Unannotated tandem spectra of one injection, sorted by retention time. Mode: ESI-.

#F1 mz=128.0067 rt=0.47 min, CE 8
ProductMz: 128.0083
I(rel): 100.0

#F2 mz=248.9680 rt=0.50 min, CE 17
ProductMz: 108.0185 129.9947 162.0502 163.0713 181.1218 207.0986 248.9670
I(rel): 4.0 2.4 0.5 2.0 1.3 0.6 100.0

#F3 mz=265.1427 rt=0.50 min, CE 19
ProductMz: 119.1194 122.0567 135.0329 137.0184 143.0132 150.8802 171.0560 172.0717 184.9768 189.0656 203.0263 216.9865 224.0285 224.9888 247.9969 248.9921 265.1432
I(rel): 4.0 2.5 1.9 3.3 0.9 2.7 2.2 0.6 0.6 3.1 2.9 4.2 3.8 6.4 2.0 6.0 100.0

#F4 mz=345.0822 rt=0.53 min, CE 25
ProductMz: 108.0400 114.9978 119.0136 147.0641 155.9833 192.9731 206.0191 224.9727 225.0152 232.0152 245.9770 248.9650 252.9779 257.9868 266.9907 274.8689 291.0345 326.9783
I(rel): 40.5 13.3 100.0 16.6 19.3 18.7 18.4 24.8 16.0 15.6 14.2 72.9 22.2 16.8 14.8 16.3 21.5 25.4

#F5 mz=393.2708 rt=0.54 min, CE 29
ProductMz: 119.0177 168.9845 171.0911 177.0401 235.0107 241.0058 246.9947 250.1554 254.9977 256.9476 295.1354 314.0198 323.9698 326.9850 339.1953 345.9795 346.9875 382.1492
I(rel): 15.1 32.8 24.8 14.5 14.3 18.8 16.2 19.0 16.8 19.9 16.9 23.3 14.2 14.8 100.0 15.0 26.1 16.1

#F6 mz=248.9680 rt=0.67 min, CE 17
ProductMz: 149.0127 154.9899 177.0123 180.9830 248.9673
I(rel): 1.1 0.7 1.0 1.7 100.0

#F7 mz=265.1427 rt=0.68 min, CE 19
ProductMz: 104.0130 146.0186 169.0387 197.9973 208.0205 226.0282 234.0348 245.9933 247.0110 249.0721 265.1426
I(rel): 3.0 0.9 5.7 5.6 6.3 5.5 3.6 1.9 0.6 3.8 100.0

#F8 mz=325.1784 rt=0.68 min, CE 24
ProductMz: 101.0337 119.0469 148.9876 169.9966 183.0071 184.0138 185.0045 198.0265 209.0129 209.0337 221.9960 238.0431 239.0435 240.9892 245.0058 247.0921 308.0758 325.1788
I(rel): 2.6 6.3 3.8 3.3 52.1 18.2 4.5 6.0 3.4 2.8 3.3 9.8 2.8 2.9 3.2 3.0 3.1 100.0

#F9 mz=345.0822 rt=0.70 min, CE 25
ProductMz: 101.0042 108.9870 119.0125 120.0140 164.9934 189.9972 216.9848 228.9877 245.0010 245.0892 248.9681 261.9504 263.0971 280.9810 303.2784 304.9851 305.0030 324.9860
I(rel): 15.1 13.5 100.0 24.1 21.2 14.7 15.8 21.3 31.6 38.3 57.0 15.7 15.4 21.1 13.6 15.7 19.3 13.1

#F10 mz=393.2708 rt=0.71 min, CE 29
ProductMz: 118.9915 119.0099 159.0069 164.1045 170.1179 183.0021 183.1682 240.0127 250.2109 253.0166 264.9626 298.9901 305.9975 306.9804 307.2911 339.1411 339.1886 356.9582
I(rel): 23.5 25.3 17.3 17.5 15.7 31.3 25.3 34.9 20.0 15.1 16.1 16.0 16.7 24.0 19.2 19.7 100.0 21.5

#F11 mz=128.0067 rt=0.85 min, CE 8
ProductMz: 128.0055
I(rel): 100.0

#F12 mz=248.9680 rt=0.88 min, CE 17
ProductMz: 119.8493 170.9864 202.9857 248.9669
I(rel): 2.9 1.3 2.4 100.0

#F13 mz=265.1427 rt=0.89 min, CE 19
ProductMz: 101.0170 108.9822 111.9984 116.9940 150.8554 154.9975 158.0550 173.9725 179.9942 195.9888 198.9980 216.9844 239.0419 244.9786 247.1198 260.2282 265.1423
I(rel): 1.7 2.7 4.9 1.6 1.9 4.2 2.4 2.6 2.1 2.8 3.8 2.9 1.6 2.0 0.7 0.7 100.0

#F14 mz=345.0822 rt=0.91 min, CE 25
ProductMz: 115.0742 119.0135 143.0766 158.0898 162.0270 167.9767 170.9819 171.9895 178.0516 203.9909 216.9894 245.0844 246.0591 248.9684 260.1222 261.9843 289.0003 292.9627
I(rel): 10.4 100.0 8.2 7.7 6.7 15.7 11.7 6.6 6.9 11.1 8.4 6.8 11.0 24.7 8.0 13.5 6.7 7.0

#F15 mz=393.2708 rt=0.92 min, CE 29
ProductMz: 101.0198 108.8992 143.0816 143.1048 165.0073 183.0101 237.9666 238.9882 250.9825 258.9775 264.8668 286.9835 295.1344 306.9773 339.1934 341.0610 355.9919 374.9955
I(rel): 9.5 13.8 9.6 10.4 21.3 14.8 13.0 11.2 11.3 12.6 14.7 16.5 10.4 17.7 100.0 16.6 12.0 9.4

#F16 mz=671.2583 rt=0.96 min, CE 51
ProductMz: 108.9005 194.9810 220.9849 261.9839 267.1046 306.9579 363.9914 370.9871 397.2228 433.9541 467.0128 476.9602 503.9782 515.4079 526.9578 574.9553 631.9917 652.0447
I(rel): 78.7 90.2 100.0 94.8 95.9 71.0 74.2 77.1 64.9 54.4 70.5 56.3 54.6 64.3 67.1 100.0 63.6 84.1

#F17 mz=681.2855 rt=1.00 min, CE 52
ProductMz: 119.0176 166.9884 184.9806 186.9790 204.9867 249.9794 252.9840 285.1174 342.9886 355.1576 398.0211 402.9694 416.9834 447.1266 448.1178 465.9826 503.9469 582.9791
I(rel): 58.2 45.6 67.4 56.7 56.3 45.2 50.3 75.7 48.0 100.0 76.5 44.3 56.5 54.4 54.2 62.4 49.4 69.6

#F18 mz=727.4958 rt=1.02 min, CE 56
ProductMz: 123.0785 185.9810 186.9772 218.9810 281.0002 290.9821 353.1907 375.0020 382.9801 383.0584 403.1919 403.9972 470.9950 476.9828 485.9925 544.9828 567.4286 568.9211
I(rel): 63.3 82.6 64.6 69.1 61.2 100.0 70.0 84.3 61.2 61.2 63.6 65.2 77.4 73.3 79.2 95.9 63.1 95.6

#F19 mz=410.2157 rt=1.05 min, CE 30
ProductMz: 237.1781 291.9854 374.2410 375.2318 390.9803
I(rel): 45.2 10.5 100.0 24.1 15.3

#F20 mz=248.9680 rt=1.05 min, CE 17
ProductMz: 207.0214 235.0962 248.9677
I(rel): 1.8 2.0 100.0

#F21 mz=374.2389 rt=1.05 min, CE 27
ProductMz: 124.0703 160.8810 164.0905 192.9829 203.9947 210.0165 232.1056 235.0165 289.1685 290.1558 291.1648 316.1583 317.1683 319.1744 344.0511 357.2280 358.1862 374.2389
I(rel): 1.7 0.7 0.5 0.6 0.8 0.7 3.5 0.5 1.5 0.6 0.8 1.2 0.6 0.7 0.7 0.9 0.5 100.0

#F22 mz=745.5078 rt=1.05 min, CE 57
ProductMz: 115.0735 191.9874 192.9880 197.1556 222.9528 261.2131 279.2285 284.2549 313.2073 340.9709 381.2648 415.0092 438.9951 593.4364 593.4608 618.9384 661.5140 663.5111
I(rel): 67.3 39.5 44.4 44.6 53.0 26.2 54.8 46.1 43.5 28.5 34.4 37.8 26.1 28.8 25.8 34.7 100.0 39.6

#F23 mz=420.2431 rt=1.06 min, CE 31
ProductMz: 374.2377 375.2400
I(rel): 100.0 31.5

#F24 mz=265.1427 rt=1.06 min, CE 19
ProductMz: 101.0200 109.9476 114.9886 153.0048 154.9881 167.9855 181.9922 187.0172 205.0107 206.0187 207.0850 216.9814 221.1402 224.0233 224.9675 225.0094 265.1436
I(rel): 0.5 2.8 2.7 1.2 2.7 0.8 2.4 3.2 2.7 1.0 1.8 0.7 1.8 1.9 1.0 2.2 100.0

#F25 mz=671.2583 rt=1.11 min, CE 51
ProductMz: 127.0696 168.9858 196.9696 207.0356 253.0764 279.0076 280.0205 298.1493 304.9799 346.0497 355.1708 393.9879 417.9865 435.9372 447.0136 486.0063 499.0267 574.9388
I(rel): 29.2 20.7 31.3 25.0 100.0 10.7 30.6 21.6 10.0 19.4 25.9 10.8 30.8 17.3 23.0 30.0 18.7 35.9

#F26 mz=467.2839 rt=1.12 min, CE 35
ProductMz: 100.9984 108.9876 111.0016 112.9841 118.9872 139.0809 148.0157 192.9875 216.0051 285.2663 293.9644 340.9966 398.2638 401.9901 408.9242 430.9763 431.0054 449.9789
I(rel): 64.5 70.5 58.1 100.0 60.3 71.6 71.6 93.3 55.8 68.4 71.7 60.9 60.4 58.3 71.3 68.7 64.3 95.5

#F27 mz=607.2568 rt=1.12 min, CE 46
ProductMz: 125.0209 137.0214 138.0260 145.0357 152.0417 166.9933 167.0686 168.0681 181.0078 182.0180 183.0206 197.0397 211.0536 212.0617 292.9868 352.9890 380.1647 577.2111
I(rel): 11.8 100.0 15.9 10.0 25.5 12.5 79.4 28.4 56.2 13.1 10.1 17.9 61.7 12.0 9.8 11.0 26.0 28.3

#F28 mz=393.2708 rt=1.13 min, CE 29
ProductMz: 108.9893 111.0787 125.9889 153.1247 173.1174 177.1140 198.9735 254.0368 263.0052 277.1783 308.0402 308.9745 326.1356 334.9538 334.9723 339.1931 350.2544 373.9923
I(rel): 17.7 21.1 15.3 17.2 22.7 16.4 21.0 18.3 21.4 27.3 20.0 22.9 18.5 20.1 21.9 100.0 20.6 18.9

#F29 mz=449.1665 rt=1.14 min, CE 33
ProductMz: 115.0743 119.0141 148.0327 169.0025 220.0219 224.9625 232.0417 237.9668 282.9874 302.9815 306.0011 331.1948 331.2195 332.2254 350.9575 383.2868 384.2829 399.2859
I(rel): 68.8 45.1 25.5 28.7 34.2 34.4 50.4 28.1 30.5 35.5 31.2 45.8 100.0 57.0 27.7 27.2 46.4 26.6

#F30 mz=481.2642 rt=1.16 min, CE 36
ProductMz: 109.0595 115.0733 116.0767 116.9940 139.0362 198.9769 290.9809 299.1961 329.2055 330.2148 331.2220 332.2255 341.2025 343.2191 397.2641 398.2704 399.2825 400.2867
I(rel): 7.1 100.0 9.1 6.8 50.5 6.0 8.6 7.2 56.2 7.0 84.1 21.9 9.7 11.7 27.3 21.4 90.8 27.9

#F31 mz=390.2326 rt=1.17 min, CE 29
ProductMz: 132.0087 135.0005 180.0222 192.9696 221.1454 248.0620 248.0972 279.2286 290.9985 291.2659 300.9808 304.9665 310.0750 312.9984 313.9778 330.9764 350.9849 372.9353
I(rel): 42.8 49.0 50.1 60.7 49.4 44.4 59.3 42.2 97.8 48.3 48.1 43.2 44.8 100.0 45.6 41.2 66.8 66.2

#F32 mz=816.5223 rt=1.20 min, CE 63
ProductMz: 152.9918 168.0379 205.1935 224.0647 255.2285 256.2315 259.2366 279.2277 280.2310 281.2430 283.2582 303.2276 304.2299 305.2417
I(rel): 4.8 16.2 4.1 12.6 100.0 15.5 5.9 98.1 8.2 19.0 9.0 34.9 8.4 38.5

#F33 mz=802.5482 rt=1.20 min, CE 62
ProductMz: 168.0404 224.0625 255.2278 256.2312 279.2279 280.2305 281.2423 282.2466
I(rel): 10.7 8.2 49.4 11.1 100.0 17.0 29.8 4.3

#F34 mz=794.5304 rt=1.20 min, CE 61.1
ProductMz: 168.0390 224.0628 255.2277 256.2312 279.2276 280.2314 281.2426 282.2464 283.2599
I(rel): 9.1 7.8 100.0 12.8 87.6 28.2 95.6 20.6 10.1

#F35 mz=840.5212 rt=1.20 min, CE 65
ProductMz: 152.9911 168.0383 224.0594 255.2270 256.2299 259.2355 279.2258 280.2321 281.2423 283.2562 303.2275 305.2411 328.2277 329.2419
I(rel): 4.1 15.9 12.4 100.0 7.2 5.1 15.8 5.2 19.2 24.1 33.1 8.8 4.3 5.4

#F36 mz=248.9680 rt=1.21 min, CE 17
ProductMz: 125.0718 143.1090 200.9923 248.9681
I(rel): 1.1 1.0 1.1 100.0

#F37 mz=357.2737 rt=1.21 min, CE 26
ProductMz: 125.0535 152.0333 159.9700 165.1275 165.9875 178.0128 191.0096 192.9829 209.1246 209.1495 219.1357 247.1635 252.9825 273.9658 279.2348 300.9724 313.2859 357.2715
I(rel): 13.6 23.8 62.9 12.5 17.4 33.3 22.0 29.6 45.1 28.8 30.1 22.5 24.4 13.1 16.8 26.2 25.7 100.0

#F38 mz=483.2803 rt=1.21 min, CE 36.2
ProductMz: 108.9859 115.0692 139.0366 140.0437 152.0452 169.1163 208.0029 266.9691 279.1939 306.9702 343.2213 399.2738 400.2788 404.9555 416.9478 426.9683 436.9623 465.3654
I(rel): 16.5 16.6 100.0 19.6 25.1 17.5 12.7 35.8 35.4 13.4 12.9 41.1 29.0 21.9 21.9 14.1 17.0 17.5

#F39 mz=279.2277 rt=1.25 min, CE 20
ProductMz: 119.0393 120.0436 142.9882 167.9992 194.1310 222.0833 232.9468 233.0026 262.0387 279.2269
I(rel): 3.7 1.0 0.8 1.3 1.7 0.5 1.6 2.7 3.3 100.0

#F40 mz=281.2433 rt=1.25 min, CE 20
ProductMz: 116.9940 127.0736 167.9962 210.1578 212.9835 242.9771 262.9883 268.9388 273.3436 279.1559 281.2428
I(rel): 3.8 4.9 2.6 4.1 3.0 2.8 0.8 1.0 1.4 0.5 100.0

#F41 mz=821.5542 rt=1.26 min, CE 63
ProductMz: 168.0401 224.0661 255.2275 256.2310 279.2279 280.2307 281.2420 282.2464 283.2584 284.2606 305.2456 307.2601
I(rel): 12.2 10.3 5.7 5.0 100.0 52.6 33.6 11.4 58.2 22.7 4.9 4.3

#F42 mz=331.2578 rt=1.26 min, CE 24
ProductMz: 116.9911 146.0688 157.0060 157.1157 170.9776 176.9760 185.9900 188.0280 226.9937 236.9898 252.9886 264.0170 272.0087 301.1778 303.1511 312.9896 314.9727 331.2570
I(rel): 68.9 35.3 29.6 26.1 27.9 72.1 29.6 50.4 18.6 18.3 48.7 17.7 30.3 21.5 17.2 29.0 35.0 100.0

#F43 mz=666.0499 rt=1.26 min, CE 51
ProductMz: 184.0360 193.0607 221.0539 249.0480 315.2430 358.9892 359.9925 480.9911 515.0379 516.0361 541.4545 543.0339 557.4506 559.4648 575.4561 620.0554 621.0595 666.0519
I(rel): 66.3 9.3 17.3 15.5 7.6 39.9 12.8 11.6 19.7 11.0 18.0 11.2 7.5 12.2 14.6 19.6 27.4 100.0

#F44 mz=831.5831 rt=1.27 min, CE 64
ProductMz: 168.0393 169.0397 205.1561 224.0654 264.9744 279.2271 280.2286 281.1949 281.2426 282.2053 282.2462 283.2575 284.2633 285.2657 303.2205 305.2409 307.2577 308.2620
I(rel): 23.2 6.4 6.3 6.5 6.0 100.0 59.4 7.5 41.5 6.3 26.7 63.7 33.9 11.8 9.1 14.0 10.5 6.3

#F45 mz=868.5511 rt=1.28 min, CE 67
ProductMz: 108.8957 110.8952 152.9935 168.0398 224.0652 255.2269 259.2304 279.2253 281.2391 283.2021 283.2581 284.2628 285.2569 307.2557 309.2754 327.2256 329.2444 331.2583
I(rel): 4.5 12.6 4.2 36.7 8.4 6.4 4.7 5.4 8.6 7.7 100.0 9.7 4.8 7.7 5.7 6.9 7.9 8.0

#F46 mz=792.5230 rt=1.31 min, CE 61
ProductMz: 168.0378 255.2287 256.2324 279.2284 280.2318 281.2436
I(rel): 8.1 58.3 6.8 100.0 17.0 30.2

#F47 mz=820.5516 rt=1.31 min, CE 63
ProductMz: 168.0397 224.0650 255.2266 279.2277 280.2318 281.2409 283.2595 284.2622 305.2428 307.2552
I(rel): 17.2 5.6 6.2 100.0 22.0 21.1 54.3 6.2 5.6 5.3

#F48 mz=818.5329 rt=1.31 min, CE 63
ProductMz: 168.0394 224.0641 255.2295 279.2282 280.2304 281.2428 283.2589 284.2626 305.2419 306.2455
I(rel): 20.8 7.5 19.3 100.0 11.8 14.9 33.0 4.6 13.0 4.8

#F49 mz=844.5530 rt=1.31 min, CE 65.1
ProductMz: 168.0389 169.0438 224.0652 255.2287 259.2380 279.2281 281.2422 283.2579 284.2623 303.2260 304.2303 305.2433 306.2438
I(rel): 100.0 5.4 9.2 6.9 6.0 5.9 6.2 72.1 14.4 35.0 8.5 27.5 6.6

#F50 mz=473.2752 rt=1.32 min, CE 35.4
ProductMz: 150.0596 163.0733 185.1129 189.1184 196.9315 205.1553 206.1561 223.1864 267.1099 293.0717 307.0108 322.0186 328.9777 444.2794 457.2422 458.2418 459.2641 473.2755
I(rel): 0.8 1.6 1.2 1.6 1.5 19.1 1.0 1.9 2.8 0.8 1.0 0.9 0.9 1.7 6.9 2.4 0.8 100.0

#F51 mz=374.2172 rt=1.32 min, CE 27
ProductMz: 100.0389 119.0139 123.0203 143.9799 149.0672 153.9961 172.9590 188.0363 206.9805 232.1052 251.1989 261.0888 273.9832 296.9747 304.9835 306.9652 311.0036 363.3286
I(rel): 24.8 85.3 21.6 38.3 41.4 21.5 42.3 26.0 99.0 28.9 100.0 20.1 39.8 28.1 24.0 54.8 24.5 74.0

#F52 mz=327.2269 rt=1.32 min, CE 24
ProductMz: 108.9888 130.9897 131.0813 137.0557 179.0194 184.0152 185.0037 214.9909 220.1369 221.1454 231.1725 255.2267 281.2360 283.2445 285.2421 288.0043 309.2501 309.9848
I(rel): 51.6 44.4 50.3 39.6 34.3 36.8 44.4 43.6 42.2 41.7 46.4 39.6 100.0 60.8 49.6 54.8 46.5 37.8

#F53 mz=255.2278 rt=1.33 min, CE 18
ProductMz: 108.8766 117.0013 154.9881 156.0520 175.0371 176.0478 190.9895 216.9814 217.9827 221.8398 255.2288
I(rel): 3.8 2.6 3.3 3.8 9.1 2.3 2.0 1.0 4.1 2.4 100.0

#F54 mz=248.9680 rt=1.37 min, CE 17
ProductMz: 148.0115 206.1510 210.9913 228.9807 248.9672
I(rel): 2.1 0.5 0.7 1.1 100.0

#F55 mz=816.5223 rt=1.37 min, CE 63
ProductMz: 168.0393 224.0647 255.2274 256.2302 259.2339 279.2279 280.2309 281.2416 282.2483 283.2586 303.2278 304.2320 305.2417 306.2461
I(rel): 52.1 12.7 82.5 12.5 5.1 100.0 9.6 24.0 4.9 16.2 24.1 7.7 37.0 6.2

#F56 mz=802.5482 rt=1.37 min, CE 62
ProductMz: 168.0392 224.0658 255.2263 279.2271 280.2313 281.2431 282.2432 303.2276
I(rel): 13.2 5.6 48.4 100.0 30.0 32.1 9.0 16.3

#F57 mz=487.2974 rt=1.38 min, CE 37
ProductMz: 112.9787 114.9851 119.0169 158.0768 163.0180 166.9852 185.0892 186.0091 192.9830 211.1678 248.9854 266.9730 283.1039 284.1047 299.9765 300.9784 309.0054 428.0195
I(rel): 10.7 11.6 8.0 6.6 8.1 7.4 9.5 12.4 9.8 10.6 12.6 8.3 100.0 19.2 9.6 9.2 9.8 9.3

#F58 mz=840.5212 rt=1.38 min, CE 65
ProductMz: 168.0393 224.0651 255.2277 256.2303 279.2265 281.2420 283.2586 303.2260 305.2436 329.2425 331.2615
I(rel): 100.0 9.8 68.4 11.3 18.1 29.8 24.2 35.3 8.9 6.0 4.2

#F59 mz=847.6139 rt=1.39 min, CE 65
ProductMz: 168.0396 169.0425 255.2269 283.2584 284.2636 305.2416 306.2438 307.2556
I(rel): 100.0 7.0 4.4 12.9 5.7 10.0 4.4 4.8

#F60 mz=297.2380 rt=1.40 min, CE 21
ProductMz: 114.9955 127.1099 183.0089 183.1340 184.0168 184.1384 210.0988 240.8974 248.9624 251.0101 253.2504 254.0404 258.9947 265.2178 278.9796 279.2249 281.2403 297.2379
I(rel): 6.0 14.2 21.6 100.0 22.7 13.6 8.0 6.4 9.8 6.0 20.0 6.5 10.6 6.8 8.0 22.9 10.4 94.9

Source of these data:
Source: Homo sapiens
Instrument: Agilent 6550 QTOF
Material: follicular fluid
Method: HILIC negative mode
Sample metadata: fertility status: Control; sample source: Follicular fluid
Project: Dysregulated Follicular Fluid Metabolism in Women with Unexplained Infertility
